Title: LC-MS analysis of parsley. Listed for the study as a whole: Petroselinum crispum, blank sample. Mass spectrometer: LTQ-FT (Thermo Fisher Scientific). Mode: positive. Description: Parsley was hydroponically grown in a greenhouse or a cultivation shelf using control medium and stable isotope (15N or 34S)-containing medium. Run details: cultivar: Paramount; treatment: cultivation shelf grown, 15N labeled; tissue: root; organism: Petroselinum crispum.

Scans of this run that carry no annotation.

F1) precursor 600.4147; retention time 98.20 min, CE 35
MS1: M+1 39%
199.158(16)
209.193(20)
211.256(14)
221.098(15)
233.208(17)
273.252(18)
281.324(17)
285.333(22)
299.332(20)
305.153(14)
308.375(14)
325.270(15)
365.302(28)
371.382(15)
383.377(14)
415.393(51)
519.423(21)
549.432(17)
563.633(19)
564.545(35)
581.605(74)
582.584(100)

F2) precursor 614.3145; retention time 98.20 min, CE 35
365.292(11)
415.221(27)
441.721(12)
483.477(14)
510.606(11)
525.525(14)
533.381(14)
552.477(13)
553.549(20)
554.647(17)
555.485(18)
557.477(12)
564.218(20)
567.533(23)
568.453(17)
569.512(23)
577.431(13)
578.510(16)
581.813(11)
595.460(100)
596.546(88)
597.403(81)

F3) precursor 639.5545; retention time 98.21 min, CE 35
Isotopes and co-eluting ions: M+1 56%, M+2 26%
282.336(6)
369.373(14)
371.365(25)
372.335(8)
387.349(20)
388.659(13)
389.305(84)
390.340(20)
404.892(6)
406.816(63)
407.974(14)
411.312(8)
579.661(6)
594.250(12)
595.518(7)
605.485(7)
608.737(9)
611.680(29)
612.464(8)
621.596(100)
622.605(46)
623.602(10)

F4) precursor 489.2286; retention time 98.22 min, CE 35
207.090(22)
209.122(17)
214.898(16)
229.118(41)
247.155(23)
265.138(16)
283.116(10)
293.167(58)
361.249(13)
363.425(10)
369.216(57)
383.243(100)
401.312(20)
403.468(12)
415.242(15)
429.343(34)
430.355(12)
431.473(15)
445.526(13)
447.940(11)
470.650(39)
471.475(91)

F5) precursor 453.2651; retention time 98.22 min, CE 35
197.184(3)
211.149(7)
215.084(3)
221.208(3)
225.091(3)
237.128(2)
239.095(4)
243.138(47)
257.227(15)
263.199(6)
365.056(4)
385.317(3)
393.395(8)
395.339(5)
403.362(4)
406.499(3)
407.406(6)
409.406(3)
417.375(3)
421.260(35)
435.353(100)

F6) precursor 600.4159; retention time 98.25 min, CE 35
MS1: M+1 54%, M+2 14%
195.149(13)
223.180(13)
233.159(16)
246.867(12)
255.304(32)
265.291(12)
310.210(12)
345.339(15)
346.883(14)
365.316(33)
415.335(19)
417.308(12)
439.430(12)
467.463(12)
511.464(12)
535.921(15)
537.574(12)
549.601(22)
564.485(16)
567.504(33)
581.530(71)
582.575(100)

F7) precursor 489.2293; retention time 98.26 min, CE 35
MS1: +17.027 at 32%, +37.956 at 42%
143.143(9)
157.111(10)
207.241(18)
209.140(19)
229.065(37)
231.215(11)
247.162(33)
262.872(9)
265.054(26)
293.132(75)
359.235(11)
369.237(48)
383.184(100)
401.337(18)
415.376(9)
429.500(15)
430.506(12)
431.501(12)
443.367(17)
457.396(10)
470.448(32)
471.458(64)

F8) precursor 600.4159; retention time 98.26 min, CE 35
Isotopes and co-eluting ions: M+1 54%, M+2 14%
185.206(16)
255.132(41)
275.229(13)
305.252(14)
309.215(18)
311.329(16)
313.288(19)
345.302(22)
347.405(27)
360.317(26)
365.430(34)
366.451(17)
397.225(23)
415.381(33)
439.254(17)
457.373(14)
551.412(14)
564.313(14)
565.325(22)
567.429(43)
582.524(100)
583.544(83)

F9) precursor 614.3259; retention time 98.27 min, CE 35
307.137(12)
311.176(12)
393.219(12)
415.297(17)
447.229(11)
485.279(12)
489.562(13)
539.318(13)
540.510(14)
553.649(35)
555.189(21)
563.721(11)
567.759(22)
568.562(29)
569.508(36)
570.376(25)
578.673(22)
581.628(13)
585.508(18)
595.467(100)
596.693(90)
597.416(58)

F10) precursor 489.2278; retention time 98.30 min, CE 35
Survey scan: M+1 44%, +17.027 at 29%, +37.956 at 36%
185.019(4)
203.219(6)
207.091(9)
209.152(17)
215.013(5)
229.036(32)
233.128(7)
247.040(15)
263.200(9)
265.108(12)
293.177(50)
369.210(41)
383.177(100)
385.340(5)
401.403(9)
429.328(13)
431.408(12)
442.802(5)
443.500(5)
453.077(5)
470.327(14)
471.449(37)

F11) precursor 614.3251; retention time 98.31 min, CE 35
251.048(11)
295.304(15)
353.116(12)
415.405(13)
419.149(13)
497.538(12)
525.398(11)
533.379(11)
539.552(20)
540.458(24)
553.467(18)
555.909(17)
564.496(11)
565.323(11)
567.529(26)
568.399(14)
569.456(13)
570.536(18)
577.355(13)
595.508(100)
596.487(61)
597.416(69)

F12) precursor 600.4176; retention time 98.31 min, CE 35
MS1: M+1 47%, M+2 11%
251.140(18)
255.175(37)
263.165(20)
273.283(23)
295.285(18)
299.208(18)
345.324(23)
347.362(36)
360.424(38)
363.351(28)
365.264(31)
383.018(19)
415.408(35)
439.324(30)
473.336(16)
503.474(17)
549.433(20)
564.462(48)
565.561(17)
567.542(30)
582.549(100)
583.521(94)

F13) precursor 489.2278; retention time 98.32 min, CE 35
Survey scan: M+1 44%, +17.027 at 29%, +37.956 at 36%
185.050(10)
197.070(18)
203.164(15)
207.198(27)
209.173(11)
229.072(43)
230.290(13)
233.073(11)
247.152(37)
265.282(34)
293.116(83)
294.077(20)
341.317(10)
369.119(56)
370.090(26)
383.264(100)
384.263(42)
429.454(15)
431.455(28)
443.500(15)
471.410(78)
472.457(61)

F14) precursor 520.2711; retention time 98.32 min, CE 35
209.127(4)
269.202(3)
277.076(3)
282.286(3)
293.136(11)
349.312(2)
367.071(3)
368.939(5)
383.163(3)
389.442(5)
393.333(3)
394.664(4)
421.319(3)
431.422(3)
456.892(3)
459.454(4)
461.532(18)
474.059(7)
488.813(30)
489.415(100)
501.464(46)
502.509(11)

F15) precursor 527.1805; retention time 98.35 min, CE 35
177.124(6)
265.116(4)
295.988(4)
315.336(4)
327.269(61)
328.312(7)
352.997(5)
367.340(7)
395.480(4)
429.379(4)
439.256(4)
453.045(5)
463.375(6)
467.466(10)
469.507(4)
480.686(6)
481.482(12)
485.062(4)
494.908(12)
508.511(32)
509.387(100)
510.478(7)

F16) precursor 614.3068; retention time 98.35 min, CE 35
196.904(11)
349.334(22)
367.156(13)
415.240(18)
425.180(15)
483.250(12)
509.558(12)
532.557(15)
551.390(21)
553.548(46)
554.587(18)
555.507(21)
558.639(13)
567.581(35)
568.484(20)
569.677(22)
570.708(17)
578.616(14)
581.340(13)
595.443(100)
596.455(61)
597.406(70)

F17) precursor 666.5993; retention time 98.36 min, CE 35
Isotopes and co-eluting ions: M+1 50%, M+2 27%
255.792(4)
311.383(6)
340.202(5)
413.699(4)
420.379(8)
421.334(4)
435.950(4)
494.505(6)
495.530(5)
500.341(4)
519.774(5)
521.482(8)
536.466(4)
585.805(6)
606.492(11)
621.208(6)
624.689(4)
630.617(18)
634.452(4)
638.744(4)
648.511(100)
649.441(21)

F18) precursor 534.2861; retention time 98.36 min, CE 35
209.237(2)
249.232(2)
293.190(5)
369.229(17)
383.210(9)
393.418(3)
433.397(2)
459.375(4)
471.442(3)
473.460(3)
474.460(2)
475.507(5)
489.177(100)
515.496(15)
516.447(12)

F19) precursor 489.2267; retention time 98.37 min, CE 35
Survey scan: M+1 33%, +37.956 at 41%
203.228(16)
207.199(23)
209.169(19)
225.102(12)
229.094(38)
231.137(16)
233.223(12)
247.078(27)
263.261(12)
265.056(21)
266.167(12)
293.126(68)
294.189(34)
369.275(61)
370.199(25)
383.206(100)
384.255(73)
401.353(11)
429.511(23)
431.459(19)
471.423(89)
472.439(59)

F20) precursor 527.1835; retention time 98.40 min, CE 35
315.336(7)
327.134(64)
328.306(9)
339.076(5)
365.427(6)
398.305(4)
401.306(4)
441.497(8)
455.369(5)
463.437(6)
467.394(8)
477.419(6)
480.560(6)
481.384(7)
482.364(4)
483.308(4)
490.861(5)
495.278(10)
496.230(6)
508.404(29)
509.351(100)
510.468(6)

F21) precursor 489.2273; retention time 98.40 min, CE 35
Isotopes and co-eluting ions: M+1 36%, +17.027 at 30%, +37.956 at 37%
143.145(12)
173.138(10)
203.141(10)
207.150(22)
209.101(19)
229.151(45)
232.907(14)
247.133(30)
263.110(12)
265.145(21)
293.196(74)
294.200(13)
335.310(12)
369.245(47)
370.236(10)
383.240(100)
384.180(46)
429.357(18)
430.256(10)
431.393(19)
471.344(84)
472.363(42)

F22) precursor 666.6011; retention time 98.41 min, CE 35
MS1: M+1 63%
311.017(12)
339.280(7)
387.463(8)
418.322(8)
423.451(7)
425.387(8)
458.345(8)
478.473(10)
479.375(7)
495.169(8)
520.515(9)
547.321(9)
564.523(7)
568.583(11)
582.567(12)
606.483(14)
607.700(8)
610.548(10)
622.926(11)
638.687(9)
648.484(100)
649.490(19)

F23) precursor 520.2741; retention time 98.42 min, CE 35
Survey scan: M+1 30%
177.134(4)
249.218(2)
265.206(2)
293.044(7)
353.734(2)
369.154(9)
382.668(2)
383.351(5)
457.486(2)
459.457(4)
461.459(6)
462.555(2)
473.486(3)
474.262(2)
483.436(2)
485.333(2)
489.165(100)
501.434(20)
502.343(14)
503.161(2)
504.288(2)

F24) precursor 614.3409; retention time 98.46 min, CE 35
284.089(11)
369.386(12)
407.052(10)
408.328(9)
415.275(12)
425.286(12)
467.365(13)
501.613(9)
509.174(19)
540.588(9)
551.317(14)
553.535(16)
555.469(14)
566.747(9)
567.628(26)
568.674(20)
569.525(20)
578.461(11)
581.280(11)
595.433(73)
596.648(66)
597.388(100)

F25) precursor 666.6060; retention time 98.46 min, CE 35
255.170(11)
296.361(10)
398.707(11)
436.725(15)
464.555(9)
469.422(19)
505.422(9)
506.233(10)
521.665(9)
538.377(13)
554.198(11)
578.403(18)
580.441(14)
603.530(11)
617.519(13)
620.428(19)
622.435(9)
623.637(10)
624.829(9)
630.653(10)
648.523(100)
649.500(18)

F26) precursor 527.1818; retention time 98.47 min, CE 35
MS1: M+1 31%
177.039(5)
185.187(5)
239.220(4)
327.262(59)
357.365(4)
397.288(9)
411.302(6)
433.253(5)
437.498(5)
439.435(4)
463.398(5)
467.496(9)
477.401(5)
480.505(4)
481.338(8)
483.510(6)
491.432(4)
495.362(6)
498.807(7)
508.550(25)
509.375(100)
510.389(5)

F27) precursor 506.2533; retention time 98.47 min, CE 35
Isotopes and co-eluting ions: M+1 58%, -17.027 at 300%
233.170(8)
312.921(16)
361.357(8)
367.333(8)
390.021(11)
400.738(7)
405.460(10)
417.321(12)
418.284(12)
424.499(11)
446.495(19)
447.477(52)
448.319(10)
449.389(10)
459.880(13)
461.418(31)
462.323(28)
469.513(8)
476.735(9)
487.454(100)
488.461(74)
489.533(13)

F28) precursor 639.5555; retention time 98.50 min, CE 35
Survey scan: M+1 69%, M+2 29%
200.976(8)
319.282(6)
369.353(14)
371.327(19)
387.232(12)
389.267(71)
406.181(12)
406.992(51)
411.447(9)
412.454(18)
509.321(6)
553.728(8)
575.501(9)
579.600(7)
581.650(8)
593.438(13)
597.796(6)
603.201(15)
607.528(10)
611.714(23)
620.641(58)
621.566(100)

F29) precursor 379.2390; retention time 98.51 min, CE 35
134.923(8)
169.057(7)
175.134(6)
181.058(9)
183.144(28)
197.126(6)
198.122(6)
209.039(14)
211.151(57)
213.184(9)
225.172(74)
226.089(73)
227.127(100)
228.197(7)
239.156(6)
253.173(9)
279.136(13)
295.241(13)
309.303(6)
351.206(18)
360.356(7)
361.364(21)

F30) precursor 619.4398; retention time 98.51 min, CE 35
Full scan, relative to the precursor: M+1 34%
389.438(29)
411.412(10)
427.521(12)
447.330(33)
485.268(21)
489.369(14)
505.521(29)
506.419(9)
519.630(13)
531.572(13)
543.530(11)
545.533(10)
555.348(11)
559.521(17)
560.612(9)
561.523(27)
562.591(9)
563.567(9)
573.474(12)
583.426(12)
600.504(38)
601.568(100)

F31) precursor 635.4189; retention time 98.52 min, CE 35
365.385(6)
411.468(9)
463.556(6)
493.438(41)
503.420(7)
504.321(8)
505.726(6)
517.536(6)
530.719(6)
544.082(6)
547.526(6)
573.600(6)
575.627(22)
577.372(12)
588.885(6)
589.565(6)
590.847(7)
591.628(8)
598.671(14)
616.692(56)
617.559(100)
618.884(7)

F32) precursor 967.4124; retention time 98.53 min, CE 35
307.188(17)
432.040(12)
441.516(14)
553.723(11)
581.594(11)
628.514(15)
638.756(17)
697.833(35)
724.037(14)
738.686(11)
743.153(16)
767.302(32)
822.875(16)
862.827(12)
897.615(17)
907.802(22)
909.805(12)
911.719(12)
931.572(17)
948.805(100)
949.986(27)
951.076(27)

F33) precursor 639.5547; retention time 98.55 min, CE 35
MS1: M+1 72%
353.131(8)
369.197(12)
371.438(18)
387.232(19)
388.816(24)
403.403(7)
406.448(24)
407.183(37)
411.350(10)
412.331(13)
447.272(8)
553.432(7)
575.494(10)
578.449(8)
579.524(8)
581.703(8)
589.713(10)
603.693(8)
607.393(11)
611.704(20)
620.674(46)
621.567(100)

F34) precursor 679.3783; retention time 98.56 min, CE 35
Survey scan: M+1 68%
363.276(8)
377.443(6)
431.447(5)
447.218(11)
465.257(5)
467.370(10)
492.896(8)
493.505(9)
509.452(8)
530.736(6)
531.624(7)
549.592(7)
615.831(5)
619.562(6)
632.871(5)
633.678(7)
635.567(5)
642.562(5)
643.528(14)
651.663(6)
660.407(44)
661.511(100)

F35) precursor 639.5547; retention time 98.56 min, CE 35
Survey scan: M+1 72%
204.992(6)
282.326(42)
369.234(19)
371.290(21)
372.456(7)
387.255(19)
389.231(100)
390.275(17)
406.908(65)
407.948(14)
411.655(7)
425.303(10)
581.521(9)
594.150(9)
594.791(35)
595.552(6)
603.587(6)
611.470(13)
612.222(15)
621.554(89)
622.561(54)
623.468(7)

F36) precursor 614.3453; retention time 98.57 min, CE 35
355.390(9)
415.350(12)
443.475(8)
445.473(10)
475.463(9)
483.372(11)
514.932(11)
525.514(8)
532.333(10)
539.908(17)
541.568(8)
550.341(9)
552.483(12)
553.390(26)
554.657(9)
565.528(9)
567.612(24)
568.670(16)
569.648(10)
595.466(80)
596.564(45)
597.496(100)

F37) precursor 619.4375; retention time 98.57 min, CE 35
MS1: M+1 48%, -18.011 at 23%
385.326(12)
389.203(27)
413.453(11)
435.426(14)
443.420(11)
447.474(49)
448.353(17)
463.509(12)
489.268(16)
503.560(11)
505.460(52)
543.582(13)
557.643(11)
558.841(12)
559.534(24)
560.445(12)
561.661(35)
573.470(32)
577.599(13)
583.532(17)
600.548(45)
601.543(100)

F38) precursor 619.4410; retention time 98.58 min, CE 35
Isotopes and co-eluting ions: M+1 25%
273.238(9)
329.320(8)
388.844(11)
389.466(21)
423.479(17)
427.406(17)
443.511(11)
447.502(35)
485.453(14)
505.519(31)
531.453(9)
543.548(19)
557.880(20)
559.384(32)
560.586(14)
561.595(20)
573.521(19)
574.536(9)
583.654(14)
587.567(18)
600.517(41)
601.488(100)

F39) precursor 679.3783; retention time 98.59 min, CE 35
347.054(6)
377.339(6)
379.101(6)
429.222(7)
463.448(5)
467.271(5)
491.276(5)
493.222(9)
502.749(5)
508.484(5)
521.294(5)
530.659(7)
531.610(5)
533.488(6)
598.357(6)
617.586(5)
619.507(5)
643.839(7)
647.422(5)
651.618(10)
660.531(64)
661.590(100)

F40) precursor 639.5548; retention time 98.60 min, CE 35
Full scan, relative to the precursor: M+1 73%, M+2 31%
341.325(6)
369.191(13)
371.319(18)
387.224(19)
388.842(10)
395.203(6)
407.000(47)
410.095(10)
412.398(17)
429.415(8)
513.507(6)
551.438(7)
576.347(7)
579.552(8)
581.450(9)
593.328(9)
595.253(11)
603.142(15)
607.396(12)
611.593(28)
620.887(54)
621.611(100)

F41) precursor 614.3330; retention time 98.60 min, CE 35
309.122(9)
365.300(9)
398.254(9)
413.122(9)
415.000(19)
463.216(8)
483.472(7)
509.582(7)
532.323(20)
545.576(11)
550.192(14)
553.555(10)
554.532(14)
565.457(8)
567.609(23)
568.627(12)
569.487(16)
570.522(13)
583.147(11)
595.563(48)
596.599(68)
597.413(100)

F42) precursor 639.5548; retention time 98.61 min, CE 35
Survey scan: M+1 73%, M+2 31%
201.115(7)
282.277(51)
283.283(9)
369.323(22)
371.260(13)
387.351(19)
389.318(100)
390.429(22)
406.259(7)
406.939(64)
408.058(12)
429.688(12)
577.621(8)
581.641(8)
594.665(57)
595.623(6)
605.006(7)
611.593(24)
612.661(21)
621.565(81)
622.513(57)
623.428(10)

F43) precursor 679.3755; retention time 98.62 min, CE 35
363.416(6)
381.400(5)
399.193(5)
433.220(5)
449.312(6)
463.390(5)
483.586(5)
508.578(5)
509.437(7)
531.561(7)
547.089(5)
599.640(5)
618.480(6)
619.495(7)
620.618(5)
621.722(5)
633.540(5)
635.304(6)
643.817(5)
647.643(6)
660.653(55)
661.624(100)

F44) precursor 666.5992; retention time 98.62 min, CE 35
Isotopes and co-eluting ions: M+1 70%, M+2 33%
343.408(8)
371.290(20)
399.375(14)
413.480(8)
460.483(16)
466.456(12)
492.585(11)
502.246(8)
519.112(8)
535.791(14)
536.611(11)
550.549(9)
584.264(9)
594.573(13)
599.147(15)
604.731(10)
606.616(31)
608.711(10)
620.714(9)
634.589(16)
648.610(100)
649.945(13)

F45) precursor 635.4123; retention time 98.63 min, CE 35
411.459(7)
453.397(6)
481.488(6)
489.555(9)
493.404(39)
504.440(17)
509.568(7)
551.329(5)
560.741(7)
567.616(6)
571.430(8)
574.966(8)
575.656(14)
576.722(6)
577.588(11)
585.490(7)
589.547(9)
591.348(8)
599.497(16)
603.584(17)
616.485(57)
617.472(100)

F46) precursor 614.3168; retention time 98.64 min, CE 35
230.769(12)
253.185(10)
309.201(9)
329.328(9)
346.721(9)
415.473(20)
425.202(16)
465.567(13)
483.830(13)
509.491(9)
525.293(11)
550.990(18)
553.411(28)
555.573(11)
567.631(20)
568.491(17)
569.394(9)
577.586(12)
585.838(9)
595.529(68)
596.712(85)
597.455(100)

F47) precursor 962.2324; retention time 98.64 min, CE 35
409.096(25)
491.308(19)
552.644(25)
569.132(19)
633.539(32)
683.636(21)
737.714(27)
757.859(30)
784.447(29)
787.927(33)
845.724(23)
858.175(22)
885.287(25)
888.831(22)
899.896(20)
902.691(44)
904.035(57)
915.682(19)
918.547(21)
930.244(39)
943.731(100)
944.638(38)

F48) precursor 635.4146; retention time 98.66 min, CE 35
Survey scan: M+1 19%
287.089(5)
363.326(5)
403.105(8)
411.442(16)
447.491(5)
493.393(40)
504.573(7)
505.381(6)
507.487(7)
519.550(6)
535.773(6)
549.099(7)
572.993(6)
575.599(11)
576.634(5)
585.749(7)
589.699(5)
599.542(10)
603.419(5)
616.391(31)
617.550(100)
618.472(7)

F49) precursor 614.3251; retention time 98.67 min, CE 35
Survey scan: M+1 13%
230.960(11)
233.178(11)
415.018(12)
485.243(11)
507.679(12)
509.284(9)
521.266(13)
539.195(10)
547.434(9)
553.499(17)
554.586(11)
555.528(9)
564.454(12)
565.559(9)
567.613(17)
569.492(13)
578.563(10)
595.499(100)
596.684(49)
597.396(97)
598.403(13)
599.430(10)

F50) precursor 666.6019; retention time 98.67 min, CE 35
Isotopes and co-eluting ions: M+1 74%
277.334(10)
311.381(10)
337.235(9)
383.119(6)
409.353(8)
463.381(6)
481.838(6)
491.593(7)
495.494(15)
519.043(11)
521.012(10)
527.599(6)
535.379(7)
539.457(16)
573.375(7)
579.460(6)
593.540(8)
607.338(9)
609.536(11)
621.481(16)
623.627(7)
649.543(100)

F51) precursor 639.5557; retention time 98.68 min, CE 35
205.026(8)
249.274(11)
282.336(37)
369.433(17)
371.262(25)
387.217(13)
388.881(24)
390.470(19)
406.899(59)
407.826(15)
487.700(9)
581.548(21)
582.469(9)
594.119(11)
594.774(48)
595.556(8)
607.436(8)
611.545(26)
612.602(14)
621.640(100)
622.629(65)
623.781(9)

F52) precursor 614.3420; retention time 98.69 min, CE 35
230.987(6)
271.102(8)
349.159(6)
351.013(9)
415.293(19)
423.470(8)
427.350(7)
483.435(7)
528.022(8)
537.653(8)
551.573(6)
553.335(6)
567.606(18)
568.451(7)
569.457(11)
578.444(6)
581.652(7)
583.138(6)
594.997(12)
595.608(50)
596.626(25)
597.404(100)

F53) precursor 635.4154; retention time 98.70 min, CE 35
377.329(9)
411.422(28)
417.358(12)
447.315(10)
449.353(9)
463.500(7)
492.683(10)
493.455(55)
504.479(17)
505.523(7)
561.354(7)
573.634(11)
574.748(7)
575.495(8)
576.481(12)
577.549(14)
589.448(18)
598.438(7)
599.535(13)
603.401(13)
616.726(63)
617.528(100)

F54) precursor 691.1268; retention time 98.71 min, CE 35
411.391(14)
439.448(10)
471.376(12)
532.349(9)
544.420(9)
560.454(9)
569.220(15)
602.625(13)
603.756(9)
612.611(9)
626.265(12)
629.552(12)
631.686(16)
635.647(9)
646.576(8)
655.500(9)
659.161(8)
661.602(9)
662.594(9)
663.678(13)
672.599(70)
673.587(100)

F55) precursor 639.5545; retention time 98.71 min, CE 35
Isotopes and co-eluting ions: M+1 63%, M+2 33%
204.946(7)
282.348(39)
283.332(11)
291.130(7)
369.393(10)
371.362(34)
373.435(7)
387.138(18)
389.320(85)
390.341(28)
405.118(8)
406.879(100)
408.007(13)
413.676(9)
514.548(6)
581.621(17)
594.706(56)
595.526(11)
611.547(29)
612.659(15)
621.566(93)
622.560(74)

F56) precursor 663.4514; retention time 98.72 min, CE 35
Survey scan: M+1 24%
326.966(7)
351.252(9)
410.784(7)
489.424(8)
495.546(12)
533.298(9)
551.350(61)
561.714(10)
573.168(12)
575.652(13)
588.838(8)
590.699(7)
603.593(7)
604.453(11)
605.702(10)
607.468(100)
617.058(10)
627.154(14)
631.279(11)
635.624(10)
644.759(17)
645.634(27)

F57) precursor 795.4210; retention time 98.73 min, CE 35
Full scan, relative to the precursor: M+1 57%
373.429(12)
417.100(14)
420.377(14)
457.276(13)
485.536(18)
543.412(42)
566.466(14)
571.479(11)
613.398(24)
615.658(16)
633.506(19)
647.051(71)
647.666(69)
663.845(16)
665.292(92)
691.812(15)
705.591(10)
719.464(75)
733.234(10)
734.988(14)
776.612(64)
777.496(100)

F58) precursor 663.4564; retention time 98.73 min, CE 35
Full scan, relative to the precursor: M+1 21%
221.262(6)
451.468(7)
473.431(6)
475.082(7)
495.429(6)
533.498(13)
549.434(6)
551.333(54)
561.470(7)
575.546(7)
601.461(9)
603.549(24)
605.718(6)
607.442(100)
613.818(7)
617.650(8)
619.488(8)
631.216(22)
635.512(7)
644.540(30)
645.577(47)
646.541(6)

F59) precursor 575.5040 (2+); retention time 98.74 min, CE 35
255.173(8)
263.133(12)
313.427(8)
319.409(9)
329.270(12)
373.410(9)
402.962(10)
415.448(9)
425.340(16)
445.359(9)
489.272(8)
501.241(12)
515.430(13)
516.512(7)
517.351(7)
529.563(20)
531.511(8)
533.774(8)
539.526(10)
547.564(10)
556.662(21)
557.450(100)

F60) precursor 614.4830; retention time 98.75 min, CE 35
221.149(7)
230.880(5)
311.335(6)
331.205(5)
399.315(5)
406.895(10)
415.282(11)
421.466(6)
429.254(6)
543.537(6)
547.544(5)
550.822(5)
553.442(12)
555.634(8)
556.505(6)
564.295(9)
567.623(11)
568.525(5)
578.607(5)
595.548(26)
596.652(62)
597.416(100)
